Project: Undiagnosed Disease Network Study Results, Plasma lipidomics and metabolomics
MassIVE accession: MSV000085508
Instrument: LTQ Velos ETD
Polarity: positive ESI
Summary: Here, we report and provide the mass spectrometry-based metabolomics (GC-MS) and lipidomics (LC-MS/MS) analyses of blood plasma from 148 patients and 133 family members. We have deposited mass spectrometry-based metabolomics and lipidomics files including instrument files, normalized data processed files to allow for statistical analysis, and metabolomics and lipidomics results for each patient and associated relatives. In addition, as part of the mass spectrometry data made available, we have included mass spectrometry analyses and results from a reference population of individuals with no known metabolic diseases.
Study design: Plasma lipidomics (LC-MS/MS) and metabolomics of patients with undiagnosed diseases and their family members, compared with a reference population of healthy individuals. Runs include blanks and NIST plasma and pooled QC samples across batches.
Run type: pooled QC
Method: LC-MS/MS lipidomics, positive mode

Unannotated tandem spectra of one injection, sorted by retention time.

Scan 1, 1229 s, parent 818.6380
760.7056	999
184.0506	157
633.6481	125
759.7684	99

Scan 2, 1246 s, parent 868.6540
810.6580	999
809.7136	182
808.6586	63
683.7244	31

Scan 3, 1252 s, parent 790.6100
184.0737	999
186.0781	414
185.0773	413
187.0814	92
125.0002	35

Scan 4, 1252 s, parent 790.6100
184.0416	999
185.0226	413
186.0287	348
187.0159	80

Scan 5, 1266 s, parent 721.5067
184.1272	999
703.6914	240
185.1366	225
597.6318	184
661.5978	116
663.6353	99
591.4568	94
280.2936	88
186.0905	88
575.5651	71
596.8609	61
480.5029	61
704.8751	61
627.6865	56
545.2950	49
677.6326	49
479.4316	47
521.5270	41
533.0070	39
283.1608	37
625.5339	36
561.4985	35
524.5065	32

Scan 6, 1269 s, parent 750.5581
184.0595	999
625.5844	619
626.5703	462
185.0377	189
364.3665	165
390.2810	159
392.2919	119
663.5179	118
707.5778	79
706.4777	75
732.7302	66
387.2470	56
651.6855	43
603.7352	40
609.7209	37
186.1144	30

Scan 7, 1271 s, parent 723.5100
664.5773	999
625.7067	933
599.7106	730
663.5864	620
705.4954	405
706.6577	372
185.0211	252
598.6611	232
184.0653	147
186.0691	140
714.7898	125
582.7637	120
679.7482	118
603.6127	109
665.6744	100
481.3891	95
608.4881	91
424.3140	90
593.3062	89
592.3399	75
563.4605	71
577.6352	61
553.3582	59
363.2726	57
433.4420	53
521.3918	52
688.5710	50
419.3397	48

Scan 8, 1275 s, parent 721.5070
184.0707	999
185.0809	249
186.1271	99
704.6011	35

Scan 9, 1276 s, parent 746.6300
184.0391	999
605.5564	478
185.0302	151
604.6120	82
728.6218	80
603.5684	42
727.6448	30

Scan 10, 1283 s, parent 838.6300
184.0281	999
778.6430	163
779.6310	127
185.0385	122
186.0433	40
777.6970	38

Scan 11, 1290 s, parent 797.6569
184.0703	999
779.7159	142
737.5434	73
185.0249	71
738.5732	50

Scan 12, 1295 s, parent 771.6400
184.0526	999
711.5626	164
753.7289	125
630.5558	57
712.5567	45

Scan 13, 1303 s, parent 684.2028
341.0190	999
359.0295	891
355.0712	737
221.0851	477
429.0900	441
149.0454	310
225.0437	308
285.0104	208
281.0519	182
239.0957	171
400.9861	170
299.0627	149
266.2852	111
267.0000	82
475.0047	80
207.0330	77
223.0643	70
147.0661	66
418.9964	62
167.0558	42
295.1042	36
415.0381	36
292.3003	33
489.0573	32

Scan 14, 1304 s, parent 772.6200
184.0419	999
185.0216	113
631.5662	68
503.3406	41
772.6161	34
630.6005	34

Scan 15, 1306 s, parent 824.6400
184.0317	999
765.5509	732
824.6332	399
764.6413	338
185.0269	246
682.0079	184
641.5684	109
781.5842	99
764.0328	68
640.5752	66
506.3709	62
186.0399	57
794.5610	44
528.3143	35

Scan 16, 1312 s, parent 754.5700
393.3314	999
392.3375	673
394.3240	532
736.6511	403
362.3170	276
361.3137	150
363.3271	130
735.7086	89

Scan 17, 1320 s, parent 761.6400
184.1089	999
185.0714	260
743.7726	189
186.1184	106

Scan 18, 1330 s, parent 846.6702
184.0738	999
787.5646	263
146.9823	178
663.5689	127
641.5845	108
656.4718	71
650.5629	69
232.1621	64
533.5741	60
500.7051	59
164.0332	56
577.8274	55
178.9017	54
184.9582	53
768.2819	50

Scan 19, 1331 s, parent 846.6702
787.6357	999
788.6370	964
661.7068	351
846.6660	253
816.7942	87
530.4365	83
816.0282	77
184.0838	57
705.6793	54
829.7061	54
663.6007	54
828.7698	54
807.6875	51
833.8347	48
837.1122	44
532.2530	43
704.2625	38
691.0498	35

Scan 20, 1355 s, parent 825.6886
184.0526	999
766.6480	235
765.6849	161
807.7590	145
825.6866	97
796.3680	78
185.0285	58
795.5364	49

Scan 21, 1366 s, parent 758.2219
184.0737	999
281.0516	896
299.0623	754
341.0185	643
149.0452	637
359.0292	548
415.0375	509
221.0848	457
355.0708	380
225.0434	282
344.9770	178
239.0952	158
285.0100	145
429.0894	137
147.0659	127
326.9661	115
167.0555	88
207.0329	69
475.0045	64
400.9858	63
266.9998	63
223.0639	38
125.0000	33
503.1098	32

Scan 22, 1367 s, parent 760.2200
184.0737	999
281.0515	208
149.0452	206
299.0624	185
221.0848	118
283.0488	111
359.0292	107
341.0185	106
417.0358	104
301.0596	99
355.0706	97
415.0373	96
361.0264	93
225.0434	91
343.0157	90
282.0522	83
300.0625	75
357.0680	72
416.0377	63
342.0193	62
239.0956	49
360.0290	45
185.0778	43
147.0657	42
431.0875	39
356.0718	36
285.0101	36
223.0807	35

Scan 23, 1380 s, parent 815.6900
184.0202	999
185.0553	288
797.7715	265
186.0411	94
691.6849	58
796.9203	50
690.6179	41

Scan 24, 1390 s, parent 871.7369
871.7430	999
812.5527	843
813.7086	739
688.5938	703
853.9009	290
835.8296	147
852.9980	128
854.6204	97
689.6135	84
687.7827	82
633.5538	73
836.7811	58
841.8301	54
824.6292	50
597.4877	47
741.6411	46
613.5243	34
490.3143	33
686.6995	32
573.5967	29
729.2090	29
609.5969	28
753.4993	28
506.2642	26
669.4724	25
523.5042	25

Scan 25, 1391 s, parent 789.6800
184.0631	999
185.0145	168
770.6967	148
771.7058	84
186.0260	31

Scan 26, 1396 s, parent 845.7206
184.0737	999
521.3329	139
612.6089	132
613.6142	108
185.0778	105
521.8323	100
104.1069	87
264.2699	65
520.8358	63
186.0788	63
630.6121	47
522.3366	45
639.3671	35
125.0000	33
797.6020	33
390.3716	33
491.7966	32
492.2947	32

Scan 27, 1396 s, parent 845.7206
836.4738	999
837.2102	369
815.9962	359
630.6970	299
531.0495	253
827.7455	218
530.1870	187
816.7963	162
631.6651	131
807.0606	121
184.1163	104
521.6213	76
612.8738	49
461.4565	49
662.6121	42
827.0684	39
517.8763	37
810.7225	35
753.7297	34
632.7444	34
786.6983	33
809.7574	33
607.4167	30

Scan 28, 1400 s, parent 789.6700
184.0777	999
185.0523	189
771.7499	118
770.7612	103
186.0803	38

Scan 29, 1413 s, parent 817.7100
184.0824	999
185.0858	253
799.8438	155
186.0830	105

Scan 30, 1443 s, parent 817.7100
184.0382	999
799.7764	290
693.6926	286
185.0270	277
671.7163	130
186.0580	90

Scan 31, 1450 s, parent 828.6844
184.0316	999
798.4726	296
799.4131	235
768.7491	88
810.7935	49
769.7173	45
632.7130	34

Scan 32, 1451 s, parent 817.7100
184.0424	999
799.7649	295
185.0611	285
186.0408	88

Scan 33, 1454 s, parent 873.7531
873.7553	999
855.6541	505
856.5917	197
837.8229	191
815.7393	141
814.6854	132
689.9863	87
843.7713	75
690.6964	74
844.8400	70
599.5638	68
635.5048	65
838.8763	56
614.7457	56
865.1910	50
590.7578	42
184.1372	42
722.5927	38
864.5849	37
634.5074	37
755.3132	36
633.1783	36
836.2238	36
853.8223	35
813.3464	34
632.2995	33
741.5583	32
615.4835	31

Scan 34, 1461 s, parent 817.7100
184.0708	999
185.0395	282
799.7385	277
186.0331	100

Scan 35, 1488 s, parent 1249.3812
237.0798	999
238.0813	144
239.0778	134
225.0443	66
656.4286	62
498.3155	60
407.7950	58
802.8947	57
316.7089	57
429.3654	55
862.8478	55
877.1794	55
114.9644	52
393.1347	51
197.7845	50
231.8956	50
334.3628	50
230.2880	45

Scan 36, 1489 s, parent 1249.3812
237.0797	999
238.0799	194
223.0638	140
207.0691	97
146.9316	68
1008.1237	66
1173.1010	66
873.9922	64
149.9606	64
1200.5759	63
204.8141	63
518.4687	62
650.4977	62
340.6759	61
938.5751	61
957.4139	60
215.2378	60
692.9955	60
276.9986	60
342.1579	59
530.7201	58
803.3956	55

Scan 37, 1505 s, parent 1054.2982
355.0709	999
221.0849	960
281.0513	923
149.0451	750
299.0623	610
225.0434	578
341.0183	571
359.0293	490
356.0712	489
285.0104	412
239.0953	304
415.0366	302
282.0522	283
342.0196	256
222.0851	239
300.0619	236
416.0378	223
360.0290	179
400.9850	169
266.9991	168
344.9777	156
147.0659	151
429.0895	135
167.0556	131
207.0322	131
286.0130	98
401.9850	91
226.0436	90

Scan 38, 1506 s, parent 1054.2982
355.0705	999
221.0846	782
281.0514	700
149.0450	596
299.0621	547
225.0433	488
341.0182	488
359.0289	454
285.0098	342
415.0369	309
239.0950	297
400.9852	170
344.9773	139
266.9999	136
147.0660	127
429.0900	124
207.0327	116
326.9666	98
167.0555	78
418.9969	53
295.1043	45
475.0021	45
209.0120	39
324.9890	31
460.9536	30

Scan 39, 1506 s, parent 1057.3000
221.0848	999
149.0451	918
281.0517	789
355.0706	767
356.0715	601
299.0620	557
225.0435	498
341.0184	453
357.0683	425
359.0289	420
239.0952	372
285.0099	369
282.0522	350
342.0186	336
222.0852	254
343.0175	242
360.0306	231
283.0486	228
301.0612	211
226.0435	206
147.0659	204
361.0275	201
300.0616	189
223.0815	184
286.0094	182
416.0376	178
401.9872	159
207.0325	154

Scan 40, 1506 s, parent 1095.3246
1077.2478	999
1035.4443	366
787.6590	232
1078.3027	206
1074.9979	202
785.6465	178
1075.9891	170
635.2548	158
788.7213	141
729.3801	141
1031.5648	136
706.4279	134
989.5804	131
1036.9874	131
971.9448	128
1059.6631	125
1036.3419	121
1007.0924	115
881.2112	110
813.8173	107
428.4735	107
786.8044	100
468.2945	95
814.7825	94
402.4282	86
1010.6615	85
990.9773	83
249.2145	82

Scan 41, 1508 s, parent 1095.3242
1079.0392	999
1079.9955	963
1061.1610	540
781.3914	463
1033.9409	428
785.4008	416
1061.9443	395
1077.0050	335
1078.1271	320
660.6886	317
742.6484	299
1059.2802	275
1088.6798	267
623.8720	262
788.5686	254
932.8539	242
1039.0710	241
856.0392	235
821.6661	220
1054.0417	217
684.6764	197
611.5093	194
430.3621	193
839.7079	186
677.1382	186
890.8354	183
1020.8745	181
1036.9730	180

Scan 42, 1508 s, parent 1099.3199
1081.9761	999
1039.9756	844
1081.2876	722
1014.4434	439
852.0532	412
1041.0123	402
1075.8956	359
1077.0054	358
1039.1541	356
969.6442	312
843.7549	309
967.4449	303
1011.6210	287
997.8129	282
1064.0684	266
731.5867	265
846.9149	237
984.2303	235
845.7281	227
753.2181	224
873.7123	216
916.7457	216
577.1183	215
1055.6022	209
1075.2247	203
942.0218	201
832.4595	200
1058.2778	193

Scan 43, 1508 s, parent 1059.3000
221.0847	999
149.0452	994
357.0687	798
281.0517	695
355.0705	610
225.0435	599
283.0486	530
299.0625	516
223.0814	506
356.0714	459
343.0164	455
282.0521	451
222.0855	427
301.0591	423
341.0185	393
358.0687	391
361.0270	381
239.0952	372
300.0629	329
285.0106	325
151.0416	302
417.0344	301
342.0176	295
287.0068	290
359.0320	256
360.0306	248
226.0437	242
344.0163	231

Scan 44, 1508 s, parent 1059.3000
357.0862	999
356.1046	742
355.0961	741
358.1010	539
431.1049	510
1042.2233	494
505.1512	476
506.1276	434
432.1144	424
430.1088	357
283.0553	343
282.0651	310
281.0554	308
359.0820	293
504.1697	242
507.1362	236
429.1182	197
433.1592	178
508.1670	170
284.0401	159
503.1524	147
268.9722	142
298.9381	134
343.0765	132
341.0413	128
266.9748	127
1041.1427	124
342.1045	118

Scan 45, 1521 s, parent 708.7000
650.6304	999
690.6710	687
663.4216	673
632.6962	473
691.4691	346
690.0417	112
673.4530	110
648.2370	98
411.3837	98
309.2705	86
649.0482	79
672.4790	77
664.7964	60
651.6454	50
578.4869	46
521.7910	45
623.3843	44
626.7470	42
608.5272	42
620.6433	42
506.2847	39
681.6273	38
634.5217	36
373.0522	36
440.8293	35
311.2130	33
646.7141	33
467.5030	32

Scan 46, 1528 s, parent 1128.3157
221.0848	999
355.0706	986
149.0451	875
281.0515	795
341.0183	790
225.0434	714
359.0291	673
299.0623	614
285.0100	499
356.0712	427
239.0953	392
342.0185	328
415.0373	285
360.0291	285
222.0850	223
400.9856	223
282.0516	210
429.0890	208
147.0659	204
300.0626	204
266.9993	197
344.9771	169
226.0435	139
207.0330	137
286.0100	134
416.0369	128
167.0555	115
401.9870	107

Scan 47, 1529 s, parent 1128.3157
355.0708	999
221.0849	949
281.0516	828
341.0186	767
225.0435	682
359.0291	680
149.0452	674
299.0623	646
285.0101	466
239.0954	342
415.0376	322
400.9853	232
429.0897	222
207.0328	186
266.9997	181
344.9771	171
147.0660	155
326.9661	97
167.0556	86
418.9952	75
324.9863	67
209.0119	64
475.0044	60
295.1039	45
460.9521	39
283.0317	35
265.0219	32

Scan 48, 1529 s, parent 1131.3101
221.0847	999
149.0450	876
355.0708	776
281.0513	768
225.0434	644
299.0625	639
341.0178	571
359.0289	510
356.0713	495
342.0186	438
285.0099	406
239.0950	387
357.0680	341
222.0846	339
282.0519	291
360.0294	290
343.0167	276
283.0486	273
361.0259	258
147.0661	250
300.0625	246
223.0809	219
266.9994	204
301.0590	198
207.0325	191
226.0441	185
286.0107	172
415.0372	171

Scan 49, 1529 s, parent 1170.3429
1154.0480	999
1111.5800	960
1153.0868	518
1113.5602	366
1041.5897	350
1161.8352	329
1154.9454	300
1150.0552	262
1086.8806	253
866.1716	249
1121.9001	238
1127.8373	237
1062.3055	233
807.2629	216
478.9464	213
1139.9690	209
978.3615	191
838.3284	191
1070.2499	183
806.1168	176
1071.6332	144
555.5979	140
957.3511	140
533.5200	135
1069.1470	131
789.2390	131
973.7991	130
1056.5577	124

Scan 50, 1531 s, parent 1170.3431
1138.6082	999
1107.7129	820
913.0812	802
1131.9454	719
695.6211	693
753.6824	669
1040.4784	639
889.8749	636
1085.7665	614
496.0415	607
881.5347	595
979.9283	543
754.7812	506
938.6094	506
1110.1361	494
887.6130	494
1073.4548	472
741.8260	471
1012.0129	467
914.5173	447
1123.0182	440
937.9188	433
1082.6599	428
816.4495	426
972.0142	421
1096.5164	419
994.0165	384
383.3081	381

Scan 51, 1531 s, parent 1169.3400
1151.1393	999
857.3160	580
1152.1356	526
1106.1138	521
1149.1001	477
1126.1777	458
983.0205	419
1123.0459	392
1141.1866	379
995.0548	351
250.7665	351
954.9718	346
1069.3661	342
1110.1326	339
1109.0758	314
1073.8148	299
788.8652	295
984.1540	294
1082.2524	285
617.6555	280
527.4438	269
1067.1945	264
1134.4463	263
940.0187	256
1139.6393	252
1049.8240	247
1010.7708	246
963.9918	239
